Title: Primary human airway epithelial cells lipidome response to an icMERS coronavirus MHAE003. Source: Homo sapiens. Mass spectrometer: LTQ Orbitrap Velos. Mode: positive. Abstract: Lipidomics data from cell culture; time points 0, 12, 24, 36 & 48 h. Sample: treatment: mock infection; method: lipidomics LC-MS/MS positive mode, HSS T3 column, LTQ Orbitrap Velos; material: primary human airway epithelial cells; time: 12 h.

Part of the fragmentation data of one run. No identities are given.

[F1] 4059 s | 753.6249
| m/z | rel. int. |
|---|---|
| 585.4423 | 14 |
| 641.5044 | 100 |
| 697.5662 | 33 |
| 753.6201 | 4 |

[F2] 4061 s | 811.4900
| m/z | rel. int. |
|---|---|
| 322.1621 | 4 |
| 340.3715 | 14 |
| 341.1395 | 5 |
| 342.1943 | 14 |
| 418.6810 | 34 |
| 435.6730 | 100 |
| 437.7290 | 79 |
| 524.6953 | 4 |
| 529.7090 | 4 |
| 553.8657 | 4 |
| 626.8557 | 5 |
| 628.7928 | 3 |
| 640.0065 | 3 |
| 657.8884 | 4 |
| 741.8947 | 4 |
| 751.9336 | 5 |
| 752.9907 | 15 |
| 754.9286 | 5 |
| 766.9121 | 3 |
| 792.9633 | 11 |
| 794.0107 | 56 |
| 794.8359 | 52 |

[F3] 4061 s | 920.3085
| m/z | rel. int. |
|---|---|
| 146.9816 | 5 |
| 149.0447 | 58 |
| 167.0554 | 19 |
| 209.0107 | 3 |
| 221.0840 | 100 |
| 225.0427 | 91 |
| 227.0220 | 7 |
| 239.0944 | 62 |
| 281.0508 | 27 |
| 285.0106 | 4 |
| 295.1030 | 27 |
| 299.0615 | 55 |
| 313.1141 | 6 |
| 355.0699 | 15 |
| 359.0291 | 3 |
| 369.1208 | 10 |
| 552.6088 | 6 |

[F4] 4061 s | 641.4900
| m/z | rel. int. |
|---|---|
| 173.0958 | 13 |
| 174.0993 | 5 |
| 201.1270 | 100 |
| 202.1304 | 52 |
| 203.1324 | 4 |
| 219.1375 | 8 |
| 220.1417 | 6 |
| 529.3794 | 12 |
| 585.4423 | 67 |

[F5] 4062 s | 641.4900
| m/z | rel. int. |
|---|---|
| 201.2274 | 25 |
| 202.1945 | 19 |
| 510.7930 | 3 |
| 524.8019 | 63 |
| 529.3935 | 3 |
| 567.8141 | 3 |
| 583.8455 | 5 |
| 585.6443 | 100 |
| 586.4325 | 5 |
| 595.9171 | 3 |
| 622.8799 | 30 |
| 623.8653 | 39 |
| 624.6704 | 7 |

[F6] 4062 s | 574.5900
| m/z | rel. int. |
|---|---|
| 134.0500 | 82 |
| 167.1899 | 81 |
| 179.8126 | 90 |
| 284.7989 | 82 |
| 313.3659 | 84 |
| 411.9070 | 81 |
| 521.2214 | 91 |
| 552.5888 | 100 |

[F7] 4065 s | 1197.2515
| m/z | rel. int. |
|---|---|
| 565.6335 | 18 |
| 566.7289 | 17 |
| 567.7285 | 51 |
| 568.6318 | 30 |
| 583.6584 | 67 |
| 584.5490 | 100 |
| 586.7078 | 23 |
| 588.7207 | 18 |
| 594.7314 | 43 |
| 596.6759 | 20 |
| 609.6531 | 35 |
| 610.6610 | 49 |
| 612.7534 | 20 |
| 620.7247 | 39 |
| 635.7229 | 56 |
| 636.7446 | 76 |
| 638.9940 | 20 |
| 663.8791 | 25 |
| 1091.6377 | 16 |
| 1137.2988 | 39 |
| 1161.2880 | 19 |
| 1179.4650 | 89 |

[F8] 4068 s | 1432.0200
| m/z | rel. int. |
|---|---|
| 463.2137 | 22 |
| 575.6302 | 30 |
| 578.6865 | 21 |
| 580.7333 | 27 |
| 765.9340 | 20 |
| 795.9004 | 20 |
| 828.6089 | 24 |
| 835.0444 | 23 |
| 851.7891 | 28 |
| 852.7985 | 62 |
| 854.0602 | 44 |
| 854.7427 | 22 |
| 855.8456 | 59 |
| 878.2229 | 25 |
| 1153.5945 | 30 |
| 1206.3262 | 21 |
| 1320.6913 | 20 |
| 1372.7157 | 36 |
| 1383.8201 | 20 |
| 1388.5563 | 30 |
| 1413.5177 | 34 |
| 1414.5688 | 100 |

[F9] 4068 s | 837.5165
| m/z | rel. int. |
|---|---|
| 552.8606 | 30 |
| 554.7339 | 4 |
| 707.4476 | 3 |
| 725.9546 | 8 |
| 750.2899 | 3 |
| 750.9384 | 6 |
| 764.2053 | 3 |
| 777.9740 | 14 |
| 778.9031 | 76 |
| 779.9904 | 4 |
| 781.0099 | 8 |
| 781.9110 | 100 |
| 793.1632 | 3 |
| 793.8944 | 11 |
| 794.9130 | 12 |
| 802.0929 | 5 |
| 806.4631 | 3 |
| 819.0493 | 33 |
| 820.0436 | 88 |
| 820.9243 | 4 |

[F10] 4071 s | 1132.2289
| m/z | rel. int. |
|---|---|
| 527.6450 | 9 |
| 528.5904 | 4 |
| 529.6256 | 12 |
| 545.7296 | 9 |
| 552.8454 | 68 |
| 553.8224 | 7 |
| 571.7211 | 5 |
| 579.9319 | 5 |
| 580.9122 | 100 |
| 1075.3485 | 4 |
| 1114.3658 | 8 |

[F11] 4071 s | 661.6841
| m/z | rel. int. |
|---|---|
| 564.0781 | 3 |
| 602.9184 | 4 |
| 604.9424 | 9 |
| 606.0460 | 3 |
| 606.9371 | 8 |
| 620.9265 | 3 |
| 626.9730 | 10 |
| 627.8992 | 4 |
| 635.0119 | 3 |
| 644.0058 | 13 |
| 644.9321 | 100 |
| 645.8926 | 25 |

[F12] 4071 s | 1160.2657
| m/z | rel. int. |
|---|---|
| 282.3147 | 4 |
| 296.3305 | 32 |
| 300.3262 | 26 |
| 352.3936 | 4 |
| 356.3949 | 3 |
| 534.5950 | 6 |
| 552.6066 | 82 |
| 553.6060 | 8 |
| 557.4483 | 7 |
| 590.6620 | 6 |
| 606.6620 | 3 |
| 607.6556 | 13 |
| 608.6683 | 100 |

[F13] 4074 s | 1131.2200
| m/z | rel. int. |
|---|---|
| 501.5966 | 19 |
| 502.5526 | 11 |
| 518.6770 | 6 |
| 526.6589 | 7 |
| 528.6219 | 14 |
| 543.7589 | 5 |
| 544.5767 | 17 |
| 545.6322 | 4 |
| 552.7874 | 77 |
| 553.7616 | 72 |
| 554.6362 | 6 |
| 569.7443 | 8 |
| 570.6589 | 9 |
| 571.7346 | 7 |
| 572.7402 | 8 |
| 577.7694 | 5 |
| 578.8195 | 100 |
| 579.8467 | 84 |
| 603.7069 | 8 |
| 1019.2355 | 4 |
| 1074.2875 | 11 |
| 1113.2693 | 29 |

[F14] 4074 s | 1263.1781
| m/z | rel. int. |
|---|---|
| 540.5298 | 16 |
| 553.0363 | 50 |
| 601.6866 | 18 |
| 603.7327 | 17 |
| 632.6133 | 19 |
| 634.7825 | 11 |
| 650.7756 | 11 |
| 657.8434 | 13 |
| 658.8066 | 22 |
| 659.8055 | 16 |
| 660.6608 | 53 |
| 675.7384 | 17 |
| 676.7310 | 22 |
| 678.7377 | 42 |
| 684.0838 | 12 |
| 685.6783 | 19 |
| 686.4966 | 18 |
| 710.7622 | 85 |
| 711.9811 | 42 |
| 1023.3474 | 11 |
| 1173.3633 | 13 |
| 1245.3018 | 100 |

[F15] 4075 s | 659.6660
| m/z | rel. int. |
|---|---|
| 211.1588 | 3 |
| 379.6674 | 7 |
| 463.7832 | 5 |
| 477.6575 | 8 |
| 491.6787 | 8 |
| 505.7462 | 6 |
| 519.7692 | 7 |
| 533.7102 | 8 |
| 547.8254 | 6 |
| 561.8372 | 5 |
| 571.7899 | 5 |
| 575.8471 | 7 |
| 585.8759 | 4 |
| 589.8525 | 7 |
| 599.9414 | 3 |
| 601.8593 | 8 |
| 603.8098 | 11 |
| 613.9552 | 5 |
| 623.8550 | 11 |
| 640.9678 | 10 |
| 641.9183 | 100 |
| 642.8002 | 8 |

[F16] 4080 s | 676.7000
| m/z | rel. int. |
|---|---|
| 602.7850 | 3 |
| 616.8192 | 4 |
| 618.8641 | 5 |
| 619.8143 | 3 |
| 620.8534 | 12 |
| 630.9188 | 4 |
| 631.8755 | 3 |
| 640.8398 | 5 |
| 641.8934 | 13 |
| 643.9518 | 4 |
| 644.8716 | 12 |
| 646.9791 | 4 |
| 648.9427 | 6 |
| 657.9451 | 13 |
| 658.8812 | 81 |
| 659.8549 | 100 |

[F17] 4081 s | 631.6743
| m/z | rel. int. |
|---|---|
| 291.3634 | 3 |
| 463.6875 | 3 |
| 491.7915 | 4 |
| 505.7435 | 5 |
| 518.7888 | 5 |
| 557.6641 | 3 |
| 571.9034 | 4 |
| 573.6715 | 6 |
| 575.5838 | 6 |
| 595.8778 | 7 |
| 599.8191 | 24 |
| 613.1594 | 9 |
| 613.8268 | 100 |
| 614.8262 | 6 |

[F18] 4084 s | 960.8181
| m/z | rel. int. |
|---|---|
| 577.8269 | 11 |
| 604.8956 | 4 |
| 605.8332 | 27 |
| 606.8221 | 5 |
| 625.7288 | 5 |
| 641.6931 | 15 |
| 643.7676 | 19 |
| 659.7825 | 5 |
| 669.7950 | 9 |
| 812.0510 | 5 |
| 880.1719 | 5 |
| 901.1097 | 5 |
| 903.2527 | 7 |
| 908.1238 | 44 |
| 910.0887 | 82 |
| 924.1071 | 10 |
| 925.2445 | 14 |
| 926.1296 | 100 |
| 927.2390 | 5 |
| 942.1748 | 16 |
| 943.1609 | 70 |
| 944.0991 | 52 |

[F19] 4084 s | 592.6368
| m/z | rel. int. |
|---|---|
| 494.7670 | 28 |
| 573.8588 | 19 |
| 574.8474 | 100 |
| 575.8550 | 35 |

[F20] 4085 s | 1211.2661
| m/z | rel. int. |
|---|---|
| 581.7177 | 9 |
| 583.7339 | 15 |
| 585.4160 | 9 |
| 586.4271 | 7 |
| 598.6851 | 10 |
| 600.7650 | 11 |
| 607.7444 | 14 |
| 609.0764 | 7 |
| 609.7921 | 100 |
| 610.6395 | 9 |
| 611.7467 | 14 |
| 623.9738 | 7 |
| 624.7288 | 18 |
| 625.7671 | 29 |
| 626.6573 | 16 |
| 627.7288 | 13 |
| 650.7472 | 15 |
| 651.7557 | 16 |
| 653.7029 | 9 |
| 1152.5563 | 11 |
| 1176.9872 | 10 |
| 1194.5048 | 39 |

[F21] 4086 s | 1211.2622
| m/z | rel. int. |
|---|---|
| 552.7957 | 17 |
| 581.7336 | 11 |
| 597.6583 | 12 |
| 598.7482 | 13 |
| 600.8819 | 12 |
| 605.7720 | 13 |
| 608.1194 | 14 |
| 608.8927 | 21 |
| 610.8378 | 27 |
| 622.3546 | 31 |
| 623.6263 | 58 |
| 624.7134 | 100 |
| 625.7642 | 57 |
| 626.6690 | 32 |
| 635.6679 | 11 |
| 649.6112 | 20 |
| 650.6963 | 30 |
| 652.7321 | 13 |
| 981.2488 | 11 |
| 1099.2847 | 11 |
| 1151.2714 | 16 |
| 1193.3097 | 78 |

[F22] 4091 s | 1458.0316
| m/z | rel. int. |
|---|---|
| 577.7594 | 28 |
| 578.8370 | 72 |
| 603.7803 | 30 |
| 799.7968 | 29 |
| 828.2557 | 32 |
| 852.6526 | 85 |
| 853.8718 | 88 |
| 854.8685 | 56 |
| 870.9958 | 24 |
| 878.8527 | 41 |
| 879.7882 | 41 |
| 880.8060 | 87 |
| 881.8934 | 24 |
| 1157.3425 | 34 |
| 1183.3105 | 22 |
| 1263.8251 | 22 |
| 1355.9393 | 25 |
| 1371.7166 | 22 |
| 1422.6608 | 25 |
| 1439.8984 | 60 |
| 1440.8234 | 100 |
| 1441.7404 | 25 |

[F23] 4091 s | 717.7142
| m/z | rel. int. |
|---|---|
| 576.7098 | 5 |
| 657.8828 | 4 |
| 659.8331 | 5 |
| 660.8240 | 11 |
| 661.8173 | 100 |
| 662.8103 | 3 |
| 672.0171 | 6 |
| 682.0029 | 4 |
| 698.9285 | 13 |
| 699.9192 | 56 |
| 700.8940 | 8 |

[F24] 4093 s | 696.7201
| m/z | rel. int. |
|---|---|
| 384.7135 | 3 |
| 408.6547 | 7 |
| 410.6857 | 4 |
| 440.6945 | 19 |
| 454.6783 | 5 |
| 468.7382 | 4 |
| 571.8824 | 3 |
| 578.9803 | 3 |
| 579.9316 | 6 |
| 608.8784 | 4 |
| 638.8672 | 4 |
| 640.9189 | 3 |
| 660.9701 | 5 |
| 661.9626 | 4 |
| 663.0259 | 9 |
| 677.9227 | 12 |
| 678.9598 | 100 |
| 679.8907 | 11 |

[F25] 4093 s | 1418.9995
| m/z | rel. int. |
|---|---|
| 575.7118 | 27 |
| 622.8325 | 42 |
| 651.3229 | 27 |
| 732.2616 | 26 |
| 810.9091 | 81 |
| 815.8910 | 32 |
| 840.7974 | 33 |
| 841.9240 | 38 |
| 843.4235 | 36 |
| 844.7477 | 100 |
| 854.7159 | 38 |
| 867.1879 | 29 |
| 871.6677 | 52 |
| 1060.1853 | 31 |
| 1119.4517 | 35 |
| 1127.2379 | 64 |
| 1165.3292 | 34 |
| 1189.5073 | 32 |
| 1358.8944 | 69 |
| 1359.6572 | 32 |
| 1400.4646 | 29 |
| 1402.3916 | 39 |

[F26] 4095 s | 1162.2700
| m/z | rel. int. |
|---|---|
| 296.3306 | 7 |
| 297.3312 | 4 |
| 300.3262 | 14 |
| 301.3290 | 5 |
| 356.3889 | 4 |
| 552.6081 | 35 |
| 553.6096 | 61 |
| 554.6141 | 29 |
| 557.4443 | 3 |
| 585.4775 | 5 |
| 608.6686 | 46 |
| 609.6727 | 100 |
| 610.6765 | 52 |

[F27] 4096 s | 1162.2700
| m/z | rel. int. |
|---|---|
| 552.8138 | 26 |
| 553.8015 | 44 |
| 554.8092 | 17 |
| 608.8865 | 46 |
| 609.9119 | 100 |
| 610.8779 | 55 |

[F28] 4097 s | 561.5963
| m/z | rel. int. |
|---|---|
| 137.1140 | 5 |
| 151.1698 | 7 |
| 165.1961 | 9 |
| 179.1829 | 6 |
| 267.3316 | 6 |
| 279.3349 | 6 |
| 417.6656 | 6 |
| 435.7090 | 13 |
| 459.6792 | 4 |
| 477.6506 | 15 |
| 503.7264 | 4 |
| 505.7048 | 17 |
| 515.7017 | 5 |
| 525.7824 | 6 |
| 529.7072 | 5 |
| 542.6799 | 10 |
| 543.7272 | 100 |
| 544.4821 | 8 |

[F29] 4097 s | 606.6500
| m/z | rel. int. |
|---|---|
| 547.8277 | 6 |
| 548.8055 | 18 |
| 556.8961 | 8 |
| 563.8271 | 5 |
| 564.8117 | 7 |
| 574.8876 | 8 |
| 587.8619 | 18 |
| 588.8854 | 100 |
| 589.8749 | 27 |

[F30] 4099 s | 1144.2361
| m/z | rel. int. |
|---|---|
| 539.5319 | 5 |
| 540.5785 | 5 |
| 541.5742 | 5 |
| 552.8375 | 28 |
| 554.0560 | 4 |
| 555.4963 | 5 |
| 557.6476 | 22 |
| 559.6880 | 6 |
| 566.7729 | 10 |
| 569.6993 | 4 |
| 578.8684 | 9 |
| 582.3434 | 4 |
| 583.7100 | 9 |
| 585.7252 | 8 |
| 592.8202 | 100 |
| 891.9062 | 3 |
| 1084.2876 | 4 |
| 1112.5059 | 3 |
| 1126.3510 | 14 |
